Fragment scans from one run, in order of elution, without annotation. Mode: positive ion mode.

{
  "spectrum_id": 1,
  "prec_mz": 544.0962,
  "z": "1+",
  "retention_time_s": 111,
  "masses": [198.9682,216.9790,243.9905,262.0002,273.9993,277.0003,289.0001,307.0110,337.0215,397.0424],
  "heights": [5,6,10,22,6,100,11,23,10,10]
}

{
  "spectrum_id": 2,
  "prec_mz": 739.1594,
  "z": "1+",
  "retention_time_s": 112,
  "masses": [198.9698,228.9805,234.9899,277.0003,289.0003,295.0111,307.0114,307.0464,337.0203,397.0416],
  "heights": [5,4,5,100,12,6,37,5,13,32]
}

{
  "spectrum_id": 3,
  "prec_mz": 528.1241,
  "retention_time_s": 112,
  "masses": [97.9715,167.0333,347.0953,348.0986,365.1060,366.1093],
  "heights": [10,18,12,38,41,100]
}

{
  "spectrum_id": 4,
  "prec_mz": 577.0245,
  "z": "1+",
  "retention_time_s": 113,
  "masses": [214.9622,226.9631,244.9734,256.9734,274.9842,298.9839,316.9943,335.0042,479.0474],
  "heights": [10,3,11,7,10,11,56,18,100]
}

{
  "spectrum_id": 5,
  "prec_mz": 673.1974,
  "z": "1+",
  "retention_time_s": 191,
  "masses": [81.0083,82.8727,181.0491,223.0596,278.9254,331.0801,337.3084,349.0916,404.3844,451.1898],
  "heights": [7,7,100,79,9,10,14,61,8,8]
}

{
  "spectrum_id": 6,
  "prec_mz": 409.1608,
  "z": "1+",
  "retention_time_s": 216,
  "masses": [154.8237,185.0431,210.8708,232.7698,247.0585,373.1416,391.1497],
  "heights": [16,28,17,18,43,24,100]
}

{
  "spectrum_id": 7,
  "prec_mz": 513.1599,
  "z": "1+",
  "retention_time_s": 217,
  "masses": [153.0910,167.0336,171.1025,185.0438,206.0445,207.0484,319.2706,337.3095,471.1653,513.1572],
  "heights": [2,8,2,4,15,11,2,3,2,100]
}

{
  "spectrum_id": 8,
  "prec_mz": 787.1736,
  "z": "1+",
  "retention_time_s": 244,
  "masses": [283.0600,313.0703,317.0653,337.0707,367.0810,379.0811,397.0917,415.1017,433.1132,625.1541],
  "heights": [19,100,94,32,16,12,16,18,14,7]
}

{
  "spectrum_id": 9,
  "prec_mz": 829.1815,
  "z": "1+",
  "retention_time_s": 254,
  "masses": [163.0389,307.0818,313.0705,323.0908,337.0704,379.0813,425.0860,469.0758,487.0872,505.0976],
  "heights": [100,10,34,5,21,16,14,11,15,16]
}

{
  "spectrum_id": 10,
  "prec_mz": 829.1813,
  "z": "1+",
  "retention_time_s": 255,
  "masses": [163.0389,307.0818,313.0705,331.0798,337.0705,379.0808,425.0874,469.0756,487.0865,505.0975],
  "heights": [100,10,38,6,22,17,15,11,14,17]
}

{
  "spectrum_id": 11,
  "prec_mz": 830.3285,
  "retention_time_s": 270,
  "masses": [127.0391,145.0491,163.0391,163.0599,165.0910,271.0806,307.1025,313.0710,327.1441,489.1959],
  "heights": [100,59,60,63,71,68,47,50,51,49]
}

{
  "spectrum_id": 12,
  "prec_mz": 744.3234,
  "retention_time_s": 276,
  "masses": [147.0440,148.0473,165.0910,309.1328,313.0704,314.0739,315.0760,434.1158,435.1176,436.1217],
  "heights": [100,50,41,32,26,32,26,18,20,19]
}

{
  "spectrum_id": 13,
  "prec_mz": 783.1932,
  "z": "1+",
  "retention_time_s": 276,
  "masses": [339.0671,363.0657,381.0769,405.0778,411.0877,423.0882,441.0990,458.1130,459.1095,765.1823],
  "heights": [23,5,5,7,5,12,9,4,100,8]
}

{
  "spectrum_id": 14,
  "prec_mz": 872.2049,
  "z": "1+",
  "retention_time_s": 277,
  "masses": [163.0389,339.0669,423.0890,441.0995,459.1094,525.1202,585.1415,603.1393,765.1834,783.1934],
  "heights": [23,14,14,15,100,13,12,13,65,20]
}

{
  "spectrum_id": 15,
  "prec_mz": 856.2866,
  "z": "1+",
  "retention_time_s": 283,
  "masses": [127.0398,147.0449,165.0909,206.0448,327.1447,459.1116,550.1920],
  "heights": [3,3,15,100,3,5,30]
}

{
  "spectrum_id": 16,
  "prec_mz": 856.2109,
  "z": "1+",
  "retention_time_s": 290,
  "masses": [147.0440,339.0669,423.0885,441.0996,459.1095,501.1194,525.1191,605.1463,749.1880,767.1978],
  "heights": [33,17,13,16,100,9,13,12,77,24]
}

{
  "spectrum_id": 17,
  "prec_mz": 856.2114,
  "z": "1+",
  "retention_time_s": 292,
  "masses": [147.0441,181.0495,339.0673,423.0888,441.1000,459.1096,525.1198,605.1468,749.1895,767.2005],
  "heights": [56,19,15,13,17,100,14,16,74,30]
}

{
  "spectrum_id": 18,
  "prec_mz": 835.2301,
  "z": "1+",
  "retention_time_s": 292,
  "masses": [147.0440,155.0701,165.0547,167.0336,181.0495,199.0601,291.0868,309.0963],
  "heights": [100,5,7,3,48,17,6,8]
}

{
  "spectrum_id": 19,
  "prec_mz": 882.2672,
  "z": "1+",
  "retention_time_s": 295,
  "masses": [145.0282,155.0700,177.0545,181.0494,199.0598,321.0974,339.1073],
  "heights": [3,4,100,32,18,7,11]
}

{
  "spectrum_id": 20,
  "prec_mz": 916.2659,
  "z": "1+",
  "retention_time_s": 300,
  "masses": [147.0440,291.0864,362.1018,404.1121,428.1122,430.1294,446.1230,608.1754,754.2121,916.2637],
  "heights": [29,4,16,4,9,14,100,16,35,27]
}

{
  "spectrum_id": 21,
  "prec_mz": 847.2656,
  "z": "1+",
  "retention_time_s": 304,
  "masses": [161.0233,179.0339,283.0594,313.0704,337.0703,367.0807,379.0814,397.0916,415.1021,433.1123],
  "heights": [6,11,22,100,38,18,15,18,26,24]
}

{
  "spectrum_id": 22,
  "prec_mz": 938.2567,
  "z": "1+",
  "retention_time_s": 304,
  "masses": [85.0288,127.0391,145.0488,147.0441,181.0494,199.0605,291.0858,309.0969,533.9489,669.4495],
  "heights": [6,10,8,100,59,24,9,11,5,6]
}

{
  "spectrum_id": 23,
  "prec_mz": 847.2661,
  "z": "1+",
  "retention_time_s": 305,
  "masses": [161.0225,179.0339,283.0606,313.0704,337.0711,367.0820,379.0817,397.0919,415.1025,433.1148],
  "heights": [7,13,20,100,37,26,15,19,32,26]
}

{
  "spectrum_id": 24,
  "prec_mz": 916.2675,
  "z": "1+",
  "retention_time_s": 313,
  "masses": [147.0442,356.0406,362.1011,404.1110,428.1094,430.1273,446.1232,608.1748,754.2079,916.2654],
  "heights": [28,7,16,10,9,45,100,14,17,20]
}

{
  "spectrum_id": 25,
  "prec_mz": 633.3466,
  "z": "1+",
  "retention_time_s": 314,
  "masses": [367.2802,385.2907,529.3338,547.3449,571.3451,589.3555,615.3344,633.3451],
  "heights": [1,6,3,9,7,42,11,100]
}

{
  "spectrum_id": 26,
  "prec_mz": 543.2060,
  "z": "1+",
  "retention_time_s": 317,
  "masses": [223.0939,343.0998,543.2048],
  "heights": [26,100,96]
}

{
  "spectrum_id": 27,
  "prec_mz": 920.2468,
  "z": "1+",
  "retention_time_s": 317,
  "masses": [127.0392,147.0440,165.0547,291.0861,309.0977,329.0656,347.0752,353.0652,371.0735,559.1098],
  "heights": [6,100,6,8,7,16,21,9,15,9]
}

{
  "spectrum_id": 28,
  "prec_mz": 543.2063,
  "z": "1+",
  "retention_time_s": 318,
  "masses": [109.9104,223.0944,343.0999,543.2074],
  "heights": [3,24,100,90]
}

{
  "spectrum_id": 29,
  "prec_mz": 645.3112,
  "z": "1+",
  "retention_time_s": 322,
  "masses": [77.9073,130.0041,361.2065,418.2037,446.7222,539.3163,559.3076,583.3082,601.3129,645.3072],
  "heights": [6,6,10,7,6,32,7,25,33,100]
}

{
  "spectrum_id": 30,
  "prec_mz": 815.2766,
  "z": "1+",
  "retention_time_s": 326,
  "masses": [147.0441,283.0594,291.0869,313.0706,337.0704,367.0812,379.0815,397.0922,415.1024,433.1127],
  "heights": [100,17,9,62,31,16,11,17,29,30]
}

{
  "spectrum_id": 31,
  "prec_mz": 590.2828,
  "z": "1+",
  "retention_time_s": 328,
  "masses": [214.1800,226.1442,244.1540,342.2265,492.2076],
  "heights": [5,11,100,14,8]
}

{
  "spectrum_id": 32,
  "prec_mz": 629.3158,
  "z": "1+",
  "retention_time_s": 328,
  "masses": [363.2503,365.2682,381.2596,543.3145,585.3240,611.3040,629.3138],
  "heights": [3,2,12,13,60,4,100]
}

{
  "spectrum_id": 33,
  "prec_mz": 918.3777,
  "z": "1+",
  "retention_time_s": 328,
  "masses": [107.9443,109.0286,127.0392,141.1113,165.0910,206.0447,207.1364,327.1449,694.2380,826.2753],
  "heights": [4,5,5,4,32,100,4,9,11,5]
}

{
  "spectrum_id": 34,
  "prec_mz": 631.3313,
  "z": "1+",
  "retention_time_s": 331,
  "masses": [65.0362,171.9054,233.1137,383.2742,515.6593,540.1924,545.3290,587.3395,613.3168,631.3290],
  "heights": [2,3,3,6,4,3,10,57,10,100]
}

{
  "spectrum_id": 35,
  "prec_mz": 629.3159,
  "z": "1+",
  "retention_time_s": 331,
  "masses": [260.9225,363.2470,381.2596,525.3040,543.3136,567.3128,585.3238,611.3048,629.3140],
  "heights": [2,3,7,2,14,5,62,6,100]
}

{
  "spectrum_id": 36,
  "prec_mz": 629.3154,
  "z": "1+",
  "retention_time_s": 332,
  "masses": [225.1830,381.2614,525.3040,543.3153,567.3124,585.3235,611.3028,629.3139],
  "heights": [2,6,3,13,4,59,7,100]
}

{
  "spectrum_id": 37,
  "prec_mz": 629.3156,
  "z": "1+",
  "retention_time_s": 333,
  "masses": [363.2498,381.2618,446.0658,525.3022,543.3090,567.3150,585.3245,585.4177,611.3058,629.3135],
  "heights": [3,8,2,2,10,4,63,3,6,100]
}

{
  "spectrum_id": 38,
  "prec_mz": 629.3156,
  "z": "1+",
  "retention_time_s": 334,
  "masses": [134.8716,151.9579,381.2605,415.8140,543.3129,585.3252,611.3028,629.3144],
  "heights": [4,4,9,4,14,62,11,100]
}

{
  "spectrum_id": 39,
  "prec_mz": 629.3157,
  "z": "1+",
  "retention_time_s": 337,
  "masses": [282.7917,327.3203,371.1332,381.2609,412.2747,543.3130,567.3145,585.3240,611.3026,629.3138],
  "heights": [2,2,2,7,2,20,6,56,17,100]
}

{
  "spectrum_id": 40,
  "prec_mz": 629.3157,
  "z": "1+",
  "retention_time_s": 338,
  "masses": [129.9130,171.0281,181.2279,381.2583,525.3104,543.3161,567.3143,585.3241,611.3047,629.3143],
  "heights": [3,3,3,6,3,13,4,46,9,100]
}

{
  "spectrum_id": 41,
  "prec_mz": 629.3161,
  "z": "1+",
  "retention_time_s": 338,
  "masses": [94.8986,117.0440,303.8382,381.2618,464.2945,543.3137,544.6739,585.3232,611.3047,629.3138],
  "heights": [3,3,4,9,3,14,3,50,9,100]
}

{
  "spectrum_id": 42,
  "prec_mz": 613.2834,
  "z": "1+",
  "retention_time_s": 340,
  "masses": [271.9471,341.8570,434.1196,501.6854,523.2866,525.3032,525.3835,561.1276],
  "heights": [3,3,4,4,25,100,5,4]
}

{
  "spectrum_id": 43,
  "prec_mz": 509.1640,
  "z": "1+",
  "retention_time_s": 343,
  "masses": [235.0005,261.1077,263.2859,265.8096,272.0398,324.2701,337.4061,423.1635,465.1698,509.1661],
  "heights": [5,8,6,5,6,5,5,15,100,53]
}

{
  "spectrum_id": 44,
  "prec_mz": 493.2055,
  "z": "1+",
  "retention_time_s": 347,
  "masses": [56.9436,76.0324,85.9226,206.8195,245.0472,303.0677,331.0796,407.7522,493.2013],
  "heights": [4,6,6,6,7,7,14,6,100]
}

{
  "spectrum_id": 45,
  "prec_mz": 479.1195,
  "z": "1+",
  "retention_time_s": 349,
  "masses": [231.1353,289.0523,317.0653,393.1876,435.1989],
  "heights": [12,7,100,10,67]
}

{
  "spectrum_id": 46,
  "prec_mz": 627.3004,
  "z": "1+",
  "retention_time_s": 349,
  "masses": [122.0530,241.0289,276.2517,379.2452,541.2979,583.3073,627.2979],
  "heights": [4,5,5,9,18,66,100]
}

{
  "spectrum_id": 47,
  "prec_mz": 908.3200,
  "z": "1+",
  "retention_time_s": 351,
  "masses": [119.0496,147.0440,159.1546,165.0544,291.0865,303.0869,309.0980,329.0666,347.0748,407.1284],
  "heights": [5,100,5,10,9,5,11,8,11,5]
}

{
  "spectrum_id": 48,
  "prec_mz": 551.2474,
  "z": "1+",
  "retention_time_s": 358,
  "masses": [229.1192,343.0995,345.1154,551.2466],
  "heights": [4,19,100,55]
}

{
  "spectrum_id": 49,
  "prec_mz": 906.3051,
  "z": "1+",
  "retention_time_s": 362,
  "masses": [147.0440,165.0541,167.0341,181.0493,199.0603,291.0863,324.0121,397.1483,413.8604,590.2508],
  "heights": [100,6,7,69,15,11,6,15,6,6]
}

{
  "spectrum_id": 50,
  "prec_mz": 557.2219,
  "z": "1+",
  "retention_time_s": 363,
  "masses": [82.8800,179.9464,237.1093,330.0892,343.0999,343.1380,557.2179],
  "heights": [4,5,47,5,100,8,96]
}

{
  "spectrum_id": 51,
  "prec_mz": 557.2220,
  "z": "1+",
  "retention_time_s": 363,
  "masses": [71.0869,86.8792,102.0740,237.1104,290.1818,343.0995,343.1382,357.7137,368.2141,557.2209],
  "heights": [5,5,5,41,5,100,8,5,5,71]
}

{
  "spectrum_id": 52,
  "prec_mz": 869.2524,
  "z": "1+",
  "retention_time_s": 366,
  "masses": [147.0440,283.0607,291.0860,313.0705,323.0911,337.0703,379.0807,525.1377,543.1472,561.1586],
  "heights": [100,6,10,58,4,27,21,31,20,11]
}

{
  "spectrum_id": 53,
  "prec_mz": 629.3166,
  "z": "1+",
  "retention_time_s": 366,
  "masses": [54.9664,71.0613,543.3112,567.3126,585.3253,611.3026,629.3113],
  "heights": [3,4,12,12,32,30,100]
}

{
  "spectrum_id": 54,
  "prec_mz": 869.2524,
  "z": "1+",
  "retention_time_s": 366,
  "masses": [147.0440,283.0593,291.0863,313.0704,337.0703,361.0705,379.0813,525.1393,543.1497,561.1597],
  "heights": [100,5,11,54,27,5,20,29,22,11]
}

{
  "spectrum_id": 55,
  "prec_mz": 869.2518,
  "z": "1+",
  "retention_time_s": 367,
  "masses": [147.0440,283.0601,291.0864,313.0703,337.0700,361.0709,379.0811,525.1389,543.1485,561.1603],
  "heights": [100,4,11,59,29,5,23,30,22,13]
}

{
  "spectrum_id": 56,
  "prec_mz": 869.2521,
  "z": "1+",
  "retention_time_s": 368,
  "masses": [147.0439,271.0579,283.0588,291.0851,313.0709,337.0709,379.0799,525.1411,543.1457,561.1676],
  "heights": [100,5,9,11,50,31,16,21,17,7]
}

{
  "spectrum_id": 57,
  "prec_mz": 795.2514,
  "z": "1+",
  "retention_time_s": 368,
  "masses": [147.0440,283.0599,291.0857,313.0703,337.0705,379.0805,397.0913,415.1026,469.1471,487.1591],
  "heights": [100,14,9,42,20,28,14,7,15,25]
}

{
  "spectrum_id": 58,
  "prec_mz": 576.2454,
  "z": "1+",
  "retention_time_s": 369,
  "masses": [137.0597,145.0285,147.0441,175.0387,177.0546,179.0703,201.0545,276.0862,325.1063,355.1174],
  "heights": [14,7,35,8,100,67,10,4,8,4]
}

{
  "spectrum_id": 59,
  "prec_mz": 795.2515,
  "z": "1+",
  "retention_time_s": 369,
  "masses": [147.0440,283.0599,291.0864,313.0704,337.0705,379.0808,397.0918,415.1017,469.1491,487.1599],
  "heights": [100,13,10,40,20,28,11,8,15,23]
}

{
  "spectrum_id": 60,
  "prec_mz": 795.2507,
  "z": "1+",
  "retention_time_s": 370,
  "masses": [147.0440,283.0602,291.0868,313.0704,337.0703,379.0810,397.0918,415.1018,469.1490,487.1601],
  "heights": [100,11,9,40,21,29,12,8,16,29]
}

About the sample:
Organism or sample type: Oxalis triangularis
Instrument: Orbitrap Fusion
Setting: botanical garden, adult live plants
Material: leaf
Data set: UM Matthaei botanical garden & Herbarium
